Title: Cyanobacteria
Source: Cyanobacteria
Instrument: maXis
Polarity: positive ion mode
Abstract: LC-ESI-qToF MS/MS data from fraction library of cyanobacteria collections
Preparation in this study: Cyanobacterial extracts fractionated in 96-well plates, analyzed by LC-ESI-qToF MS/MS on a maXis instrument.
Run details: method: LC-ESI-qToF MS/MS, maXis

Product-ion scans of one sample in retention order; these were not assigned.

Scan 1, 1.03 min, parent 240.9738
Product m/z:
132.961 134.919 149.964 154.999 161.020 162.913 162.974 163.981 164.968 168.022 173.948 174.077 176.073 180.984 181.075 181.988 182.982 198.996 222.103 223.942 232.924 239.143
Int.:
7 9 9 8 8 8 100 6 5 9 6 10 10 24 8 7 7 13 7 7 7 8

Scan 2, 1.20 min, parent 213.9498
Product m/z:
73.888 90.985 97.992 98.993 107.003 116.006 125.008 126.013 135.129 137.002 138.000 146.007 147.005 147.024 148.003 154.116 155.016 168.051 172.115 176.009 177.007 196.968
Int.:
7 7 29 7 11 18 6 6 6 53 13 100 6 5 12 6 6 5 5 39 5 6

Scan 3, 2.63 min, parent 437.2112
Product m/z:
125.021 133.067 151.060 156.034 179.035 187.118 215.076 240.975 276.952 291.227 325.068 341.110 357.351 358.123 358.191 362.926 384.933 386.102
Int.:
100 93 63 88 75 67 68 61 88 79 82 79 63 100 79 65 84 84

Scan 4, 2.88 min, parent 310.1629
Product m/z:
101.003 109.102 127.056 140.147 159.966 160.962 196.112 208.016 213.087 214.915 218.984 222.129 224.079 225.090 230.959 238.064 245.067 250.160 251.163 252.170 256.083 308.123
Int.:
6 15 6 6 6 6 13 7 7 13 6 7 7 7 6 6 7 100 8 6 7 7

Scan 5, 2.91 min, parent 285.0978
Product m/z:
87.919 101.003 109.067 109.100 135.027 152.956 155.108 178.072 178.123 195.105 198.985 205.131 206.131 212.013 215.032 222.049 223.091 226.179 247.247 267.189 270.089 279.221
Int.:
9 13 9 10 12 9 9 10 15 10 9 100 30 10 9 12 9 17 9 9 9 9

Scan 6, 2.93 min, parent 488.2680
Product m/z:
188.067 190.056 249.093 259.060 273.126 277.084 285.078 288.920 296.121 297.124 319.138 320.120 321.257 333.249 349.105 389.216 413.260 434.235 451.255 470.286 476.272 485.235
Int.:
71 79 68 68 80 68 74 66 68 70 63 64 79 75 74 96 100 66 75 75 76 72

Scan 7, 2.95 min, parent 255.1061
Product m/z:
97.101 131.147 134.956 141.091 151.073 172.071 175.115 177.091 179.067 179.959 185.109 187.121 189.097 205.110 207.076 207.176 219.114 224.052 225.162 231.111 235.131 240.095
Int.:
58 59 89 54 53 61 51 100 51 69 53 53 49 49 59 57 60 52 53 55 84 53

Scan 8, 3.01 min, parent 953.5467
Product m/z:
217.103 265.140 329.124 337.247 371.246 396.994 412.281 466.317 487.702 488.234 488.300 489.303 491.092 504.256 505.262 506.328 535.275 602.226 646.286 744.884 777.376 819.858
Int.:
6 6 6 6 6 6 12 12 6 6 100 58 9 9 6 8 6 7 7 6 6 6

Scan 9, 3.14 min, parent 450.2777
Product m/z:
153.045 176.067 219.099 227.266 228.902 256.265 264.101 274.277 275.283 290.243 312.148 315.155 329.066 329.182 377.144 392.136 396.657 397.252 406.067 431.217 432.299 447.244
Int.:
46 37 38 35 33 100 38 87 34 34 35 37 33 42 33 37 38 33 44 44 83 66

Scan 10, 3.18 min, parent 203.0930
Product m/z:
109.067 119.050 130.067 134.977 155.975 157.142 161.096 162.974 163.012 163.821 166.827 170.062 171.130 173.077 180.983 201.150
Int.:
35 34 35 34 37 46 33 100 46 43 34 52 48 45 67 31

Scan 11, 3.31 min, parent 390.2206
Product m/z:
106.076 131.083 132.090 155.089 161.038 166.067 168.098 180.087 239.158 245.148 291.152 318.150 321.096 329.658 330.150 342.129 356.223 372.235 372.754 373.237 374.231 388.169
Int.:
7 7 8 11 7 8 8 8 7 7 7 8 8 8 8 6 7 100 7 24 17 7

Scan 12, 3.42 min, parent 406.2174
Product m/z:
82.922 95.045 109.102 141.096 143.087 153.060 178.083 180.107 218.097 227.176 245.092 290.158 292.135 307.109 356.206 357.213 367.352 372.238 372.309 373.236 374.235 389.237
Int.:
7 8 6 7 6 7 7 7 9 7 7 7 7 7 10 10 7 100 7 24 26 7

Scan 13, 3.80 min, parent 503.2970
Product m/z:
135.011 137.079 173.096 179.061 199.075 244.033 251.186 272.955 273.145 274.148 275.119 278.208 289.169 289.230 291.149 310.108 403.024 436.141 447.225 481.298 482.308 500.384
Int.:
5 5 5 5 6 5 5 5 100 7 5 5 6 16 5 5 6 5 5 7 7 5

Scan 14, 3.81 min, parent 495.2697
Product m/z:
112.867 119.020 169.014 189.093 223.098 235.104 237.119 253.113 254.116 267.126 268.129 271.118 273.143 285.137 286.142 293.088 303.148 304.153 354.216 384.156 400.117 493.397
Int.:
13 12 12 12 29 79 12 88 15 71 21 35 14 100 23 12 19 20 12 14 12 12

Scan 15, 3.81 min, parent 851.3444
Product m/z:
273.144 294.063 391.095 394.246 434.207 435.213 437.193 437.318 438.197 439.194 440.205 467.117 495.313 495.938 518.279 555.323 621.280 644.193 804.730 809.017 839.278 851.337
Int.:
10 6 8 7 6 5 100 6 35 10 7 6 7 6 6 7 6 6 6 9 7 8

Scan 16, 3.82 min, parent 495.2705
Product m/z:
119.017 169.022 193.063 223.101 224.103 235.102 236.102 241.893 251.160 253.113 254.114 267.127 268.130 271.122 272.125 285.141 286.141 303.150 304.151 336.121 463.266 493.265
Int.:
10 6 7 8 7 61 8 6 7 54 18 69 17 37 9 100 17 62 9 9 15 8

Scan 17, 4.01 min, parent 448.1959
Product m/z:
121.102 177.094 193.006 267.082 281.067 281.184 287.051 310.940 323.231 326.145 331.204 349.119 351.185 357.058 358.078 363.764 375.233 381.128 406.155 409.088 424.118 431.867
Int.:
78 93 58 61 57 58 74 59 61 75 68 72 58 64 70 61 68 62 59 59 62 100

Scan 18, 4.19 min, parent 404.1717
Product m/z:
170.017 195.049 205.969 206.006 211.096 248.045 270.278 273.149 274.110 283.183 288.685 292.029 296.104 324.232 325.017 327.145 327.901 352.118 365.683 381.120 383.225 402.179
Int.:
73 67 85 80 67 68 75 73 68 68 100 75 85 68 82 77 68 100 95 78 72 68

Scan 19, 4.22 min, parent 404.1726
Product m/z:
128.070 147.034 147.082 161.061 165.086 189.771 198.997 207.116 234.131 258.129 264.094 296.039 308.219 342.722 366.365 368.234 369.124 369.258 383.174 384.156 401.262 402.190
Int.:
76 66 76 72 69 69 63 63 64 67 78 72 70 64 76 100 76 69 75 70 76 96

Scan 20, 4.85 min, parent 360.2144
Product m/z:
120.086 121.089 136.123 140.133 141.057 145.097 148.107 151.060 152.055 157.042 163.072 178.997 179.077 179.963 184.979 205.104 217.197 257.132 258.183 265.137 272.925 358.152
Int.:
48 46 48 52 53 48 45 47 46 55 42 51 46 51 42 52 42 51 58 62 59 100

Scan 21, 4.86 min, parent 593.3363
Product m/z:
91.054 149.093 203.003 207.076 207.098 208.102 226.975 229.073 268.867 291.198 295.902 307.160 309.205 310.202 324.221 325.167 341.148 343.183 454.150 510.164 526.169 591.328
Int.:
9 9 9 8 36 9 8 8 8 10 10 9 100 10 9 18 9 14 8 7 9 12

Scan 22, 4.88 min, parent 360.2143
Product m/z:
91.056 97.013 101.021 148.113 155.073 166.070 172.107 231.078 242.094 261.159 269.219 281.160 302.052 307.161 328.215 329.218 331.033 333.137 338.308 339.128 341.221 358.155
Int.:
54 41 47 59 52 48 46 60 52 51 43 52 43 43 67 44 45 43 54 49 49 100

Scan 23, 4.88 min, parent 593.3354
Product m/z:
124.988 140.118 170.859 173.132 184.076 185.079 197.131 201.128 207.101 208.098 233.094 307.158 309.145 309.204 310.206 325.168 343.179 357.171 479.270 483.256 486.596 546.039
Int.:
7 7 9 8 6 6 7 7 26 10 6 13 8 100 35 20 17 7 10 7 10 8

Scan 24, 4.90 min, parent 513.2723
Product m/z:
168.206 226.074 230.087 233.048 247.084 249.128 250.124 297.150 357.152 371.699 371.729 372.205 372.701 398.173 405.165 415.088 429.158 430.994 443.127 451.330 486.205 495.314
Int.:
70 60 64 84 74 71 74 67 66 64 73 67 73 64 94 66 100 61 64 83 71 77

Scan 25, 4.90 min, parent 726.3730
Product m/z:
167.115 187.099 194.083 229.075 234.040 265.189 292.073 316.164 331.164 335.174 357.150 397.186 398.189 405.243 438.234 441.298 463.212 467.238 547.342 679.447 691.295 713.389
Int.:
46 33 41 33 47 37 36 68 38 33 33 100 60 37 33 34 38 35 34 37 37 38

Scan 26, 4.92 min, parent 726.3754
Product m/z:
211.058 250.182 291.192 313.180 316.159 317.168 321.150 347.158 348.194 353.172 357.150 357.189 362.212 377.171 455.308 466.004 495.052 526.279 581.067 596.341 612.738 682.001
Int.:
40 43 46 35 100 37 36 36 41 38 45 34 76 37 35 34 34 56 36 38 37 36

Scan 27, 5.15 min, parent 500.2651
Product m/z:
165.012 165.094 179.960 240.987 244.180 251.161 257.145 326.213 366.056 387.154 393.015 425.208 433.249 433.754 441.360 454.184 458.184 482.266 489.805 495.256 498.312 498.369
Int.:
57 53 53 57 54 54 64 63 60 59 58 67 57 64 58 63 63 62 100 57 57 67

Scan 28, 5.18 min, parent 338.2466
Product m/z:
123.046 138.060 147.084 161.013 179.112 179.962 181.043 209.189 217.984 231.196 265.143 278.228 297.146 299.081 306.007 311.255 318.683 321.225 323.192 323.287 326.123 336.258
Int.:
59 59 52 64 59 94 60 77 53 61 58 63 64 59 67 61 69 55 73 60 61 100

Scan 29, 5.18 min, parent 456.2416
Product m/z:
177.112 178.122 183.006 199.129 217.177 233.188 258.711 277.114 277.213 282.691 299.897 325.111 362.312 395.057 396.134 398.331 419.120 431.713 432.197 437.214 453.758 454.260
Int.:
46 54 64 69 53 47 46 51 47 56 58 51 49 55 48 52 67 49 50 49 58 100

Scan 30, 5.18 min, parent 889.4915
Product m/z:
121.065 134.090 135.078 140.062 153.055 176.028 205.198 219.135 226.954 307.091 357.137 391.210 430.915 459.744 473.730 590.059 620.205 714.297 714.606 868.578 886.417 886.530
Int.:
93 81 75 79 67 75 77 65 70 70 72 100 68 65 75 70 89 67 96 70 68 68

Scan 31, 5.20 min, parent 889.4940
Product m/z:
156.950 283.153 297.174 316.991 324.906 347.102 375.029 390.191 441.151 469.271 537.580 552.663 577.604 608.004 634.050 727.303 731.846 761.340 818.736 823.179 843.985 887.515
Int.:
64 77 82 68 71 81 68 56 64 60 60 58 100 66 71 58 84 82 64 58 64 61

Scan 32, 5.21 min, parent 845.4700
Product m/z:
147.126 207.145 313.179 319.053 329.085 336.090 338.264 422.292 433.829 469.159 536.137 550.116 584.007 597.168 711.076 725.978 737.002 755.432 769.423 783.442 796.992 808.009
Int.:
41 39 46 36 32 38 32 33 30 38 36 33 45 38 42 41 31 42 32 34 37 100

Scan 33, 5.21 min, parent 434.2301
Product m/z:
135.085 153.001 214.758 232.141 272.176 273.133 275.106 276.194 284.145 285.912 290.131 295.071 299.876 304.200 331.704 336.254 339.176 367.213 367.707 396.190 431.247 431.751
Int.:
44 43 44 62 46 43 42 55 55 53 45 45 52 59 45 47 43 46 44 54 100 55

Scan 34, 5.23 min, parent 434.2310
Product m/z:
131.083 166.090 177.112 203.074 209.129 230.120 348.232 358.160 367.202 367.715 372.931 405.726 412.214 413.296 423.266 428.172 429.207 431.251 431.745 432.226 432.242 432.255
Int.:
35 37 40 34 54 34 34 37 78 34 34 41 35 52 32 41 34 52 100 59 32 38

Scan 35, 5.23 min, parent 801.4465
Product m/z:
279.228 291.183 314.911 404.168 481.237 511.090 516.088 517.223 527.183 621.033 623.644 639.605 665.070 684.696 706.987 719.701 776.755 779.881 780.314 781.521 799.517 799.826
Int.:
100 84 66 84 76 74 67 83 74 81 67 64 69 90 67 72 64 66 79 74 71 74

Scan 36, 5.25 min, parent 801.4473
Product m/z:
134.097 213.011 226.965 276.296 324.891 457.004 510.937 515.297 552.297 575.635 630.871 648.316 648.448 676.865 680.100 680.920 688.497 722.325 764.203 797.558 798.037 798.527
Int.:
41 30 31 34 34 30 29 28 29 28 33 33 29 29 29 31 35 29 29 47 32 100

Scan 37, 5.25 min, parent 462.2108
Product m/z:
131.058 163.154 168.094 177.096 195.058 243.785 245.887 289.077 317.175 339.821 344.367 365.151 367.131 377.163 400.949 415.156 416.764 442.238 442.748 457.804 459.219 460.350
Int.:
48 55 49 56 47 58 68 51 55 53 45 49 59 50 52 50 56 100 52 49 57 51

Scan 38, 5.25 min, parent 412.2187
Product m/z:
95.049 163.090 171.046 183.121 209.120 214.912 233.076 237.140 248.139 251.177 255.128 258.141 301.149 309.165 311.210 371.166 387.432 390.721 395.180 409.233 409.738 410.250
Int.:
26 33 27 38 33 30 29 28 29 28 29 29 36 30 33 33 49 31 27 35 100 28

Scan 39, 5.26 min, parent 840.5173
Product m/z:
107.964 185.090 245.148 261.111 273.995 277.220 285.192 343.127 362.971 386.246 455.125 455.164 459.249 471.212 607.767 622.049 686.712 724.594 743.043 757.347 766.730 823.943
Int.:
77 86 73 73 100 86 73 82 79 73 77 82 79 75 82 79 80 84 77 75 75 86

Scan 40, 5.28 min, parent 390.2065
Product m/z:
132.060 151.182 155.061 166.082 175.154 195.071 216.183 234.198 303.138 305.071 307.063 315.179 319.038 319.921 333.060 334.205 341.182 365.710 384.019 387.220 387.718 388.233
Int.:
29 33 37 35 28 36 39 30 30 33 32 32 35 29 34 34 30 43 34 92 100 59

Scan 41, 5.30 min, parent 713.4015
Product m/z:
221.122 289.175 656.203 709.495
Int.:
48 43 48 100

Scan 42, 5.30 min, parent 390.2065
Product m/z:
100.989 126.053 131.090 147.014 155.095 171.070 177.109 185.076 197.098 198.764 199.100 205.113 220.099 235.091 300.176 303.142 313.327 322.114 332.098 387.223 387.721 388.227
Int.:
48 48 46 57 71 48 61 55 46 43 49 42 46 47 47 46 41 43 55 100 72 49

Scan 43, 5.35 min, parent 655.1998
Product m/z:
371.163 461.030 477.230 478.223 479.222 495.245 505.216 509.227 518.174 523.202 525.214 526.231 534.235 538.204 539.230 540.235 553.211 568.234 569.237 570.255 581.195 652.418
Int.:
24 17 18 20 19 18 24 24 22 29 20 22 22 19 44 46 40 100 19 20 25 18

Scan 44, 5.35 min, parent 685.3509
Product m/z:
243.173 251.082 267.085 277.094 281.140 301.181 325.175 371.162 397.105 416.151 459.113 467.337 542.149 562.249 566.220 573.088 577.002 592.028 599.246 641.369 671.543 682.251
Int.:
59 65 59 57 59 76 71 65 68 66 57 59 68 59 60 62 54 75 54 97 100 65

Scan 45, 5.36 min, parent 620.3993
Product m/z:
51.983 121.068 133.115 147.077 149.136 165.089 185.033 186.110 206.249 231.178 233.191 237.821 277.220 289.833 300.207 448.691 554.983 564.388 585.374 603.412 604.411 606.856
Int.:
24 23 26 30 29 29 25 29 31 24 100 23 42 25 26 32 24 25 28 80 39 28

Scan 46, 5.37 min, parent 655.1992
Product m/z:
251.152 471.217 481.221 507.188 510.247 518.176 523.205 524.202 525.216 537.192 539.228 540.229 551.226 552.238 553.213 554.222 565.202 568.234 569.230 570.242 595.232 596.230
Int.:
13 18 24 17 18 14 35 21 23 17 22 31 22 15 54 24 14 100 40 32 16 16

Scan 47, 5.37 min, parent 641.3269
Product m/z:
120.084 215.146 220.067 254.954 259.086 283.287 290.141 323.108 329.193 334.155 357.148 358.209 389.822 425.114 505.196 508.884 512.121 521.210 522.219 573.093 597.353 611.567
Int.:
57 79 60 63 56 60 57 62 57 87 100 79 56 65 72 69 75 65 82 65 57 97

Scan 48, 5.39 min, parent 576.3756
Product m/z:
121.067 149.092 155.065 170.981 221.157 226.942 233.192 234.189 271.151 273.008 277.216 278.225 281.105 321.238 380.852 447.260 448.262 469.176 479.100 546.401 559.392 560.390
Int.:
30 14 13 13 13 13 57 13 19 15 14 14 13 16 15 22 22 14 13 13 100 60

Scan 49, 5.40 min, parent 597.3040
Product m/z:
140.939 185.128 189.048 189.092 196.088 222.022 256.045 306.195 366.232 378.900 379.191 398.685 408.923 413.949 452.078 463.207 489.757 496.248 507.663 509.180
Int.:
73 94 80 73 96 73 88 90 82 82 100 73 86 75 82 75 98 78 80 73

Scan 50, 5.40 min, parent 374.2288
Product m/z:
99.007 131.090 139.058 140.057 144.097 154.046 160.135 190.087 220.935 268.022 271.176 274.074 282.075 292.298 295.190 300.186 308.886 325.692 342.225 358.650 365.120 365.177
Int.:
44 50 51 41 55 50 70 49 43 42 48 45 51 48 63 48 46 63 100 63 69 43

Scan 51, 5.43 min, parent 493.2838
Product m/z:
84.924 104.109 134.097 141.055 155.070 156.076 171.065 175.922 186.088 200.110 218.111 232.095 243.124 288.925 289.928 313.905 367.147 381.192 395.263 419.170 424.085 491.384
Int.:
52 46 48 51 100 59 68 49 57 51 51 58 49 65 54 53 59 63 48 52 53 46

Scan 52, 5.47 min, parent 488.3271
Product m/z:
218.081 221.133 233.191 265.162 271.142 300.024 321.236 335.163 359.201 360.206 365.145 381.178 382.056 384.164 388.161 401.176 404.191 411.143 419.180 440.173 446.526 471.331
Int.:
37 26 46 28 31 29 47 29 51 82 48 41 28 34 29 41 32 29 50 31 27 100

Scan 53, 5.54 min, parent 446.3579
Product m/z:
112.049 129.972 142.062 186.091 188.097 215.091 223.097 241.036 254.005 274.028 290.986 315.183 316.191 332.171 337.165 360.915 363.358 364.319 371.168 415.217 427.303 433.046
Int.:
63 50 100 57 63 52 59 48 64 61 52 53 64 65 65 50 50 56 83 50 66 59

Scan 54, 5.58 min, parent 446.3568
Product m/z:
121.063 136.059 136.916 171.070 243.915 277.216 287.145 305.882 309.709 315.193 337.165 353.097 365.141 371.161 372.255 401.166 419.182 424.175 424.679 427.148 428.325 444.212
Int.:
56 63 56 69 57 55 62 67 65 93 100 75 93 83 57 65 87 56 58 55 58 57

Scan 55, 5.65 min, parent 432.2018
Product m/z:
149.177 155.106 187.020 213.084 220.927 226.957 327.224 339.209 341.151 345.066 355.068 361.937 371.166 380.033 380.739 390.655 412.772 413.225 429.310 430.169 430.204 430.676
Int.:
84 63 76 87 67 88 64 72 87 73 69 75 100 63 78 93 67 78 66 72 69 67

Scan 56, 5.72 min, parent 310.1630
Product m/z:
126.102 167.908 177.088 184.003 189.130 208.108 212.123 231.886 237.109 245.152 246.164 249.096 256.070 258.007 263.108 271.087 278.121 278.151 282.316 293.156 295.153 295.220
Int.:
14 16 16 13 21 17 13 15 17 38 24 30 15 15 14 15 15 17 17 100 33 14

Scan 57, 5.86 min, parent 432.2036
Product m/z:
396.250
Int.:
100

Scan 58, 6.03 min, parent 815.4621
Product m/z:
135.078 173.104 243.953 283.143 288.924 315.151 348.687 371.162 372.151 453.243 457.291 478.007 488.309 591.859 634.276 641.030 645.371 689.391 710.770 714.659 757.983 813.443
Int.:
61 73 82 67 65 58 67 58 59 67 71 56 100 65 67 82 67 71 94 73 59 67

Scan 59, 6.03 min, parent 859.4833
Product m/z:
161.073 177.086 226.955 268.955 314.173 353.008 432.217 433.227 445.077 446.232 448.217 448.258 486.841 522.228 562.437 588.740 680.339 702.390 718.896 719.824 775.457 808.076
Int.:
71 77 73 66 77 76 92 92 100 74 77 84 69 76 89 77 82 89 86 87 74 68

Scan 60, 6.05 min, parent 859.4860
Product m/z:
299.105 357.039 361.173 361.820 433.227 436.233 446.245 447.250 448.242 515.315 531.148 535.367 549.299 676.762 723.118 764.424 770.671 773.480 785.053 796.004 810.653 856.438
Int.:
52 52 51 64 100 64 99 75 80 51 64 52 57 51 51 52 68 60 55 61 71 60

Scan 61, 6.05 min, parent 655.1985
Product m/z:
165.035 186.028 231.093 276.015 301.174 313.267 326.145 335.116 351.271 360.099 372.805 436.125 469.055 509.223 519.040 521.212 528.066 537.197 553.207 568.230 568.329 569.235
Int.:
17 18 18 20 18 22 19 18 18 18 17 18 20 35 18 24 20 17 18 100 17 47

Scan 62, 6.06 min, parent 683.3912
Product m/z:
145.105 207.182 279.940 291.207 302.142 336.137 348.888 372.175 402.234 403.176 421.829 431.168 450.197 492.223 539.839 572.083 580.214 617.180 622.731 638.353 670.729 680.210
Int.:
100 77 72 65 68 73 67 77 72 85 67 67 80 78 72 85 70 75 73 83 68 95

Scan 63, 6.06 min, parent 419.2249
Product m/z:
115.039 141.122 161.106 173.080 196.090 217.112 218.117 259.118 266.097 287.163 343.227 343.257 376.182 380.910 396.653 409.024 417.126 417.203
Int.:
82 56 81 57 87 57 51 75 65 63 69 65 56 60 78 53 63 100
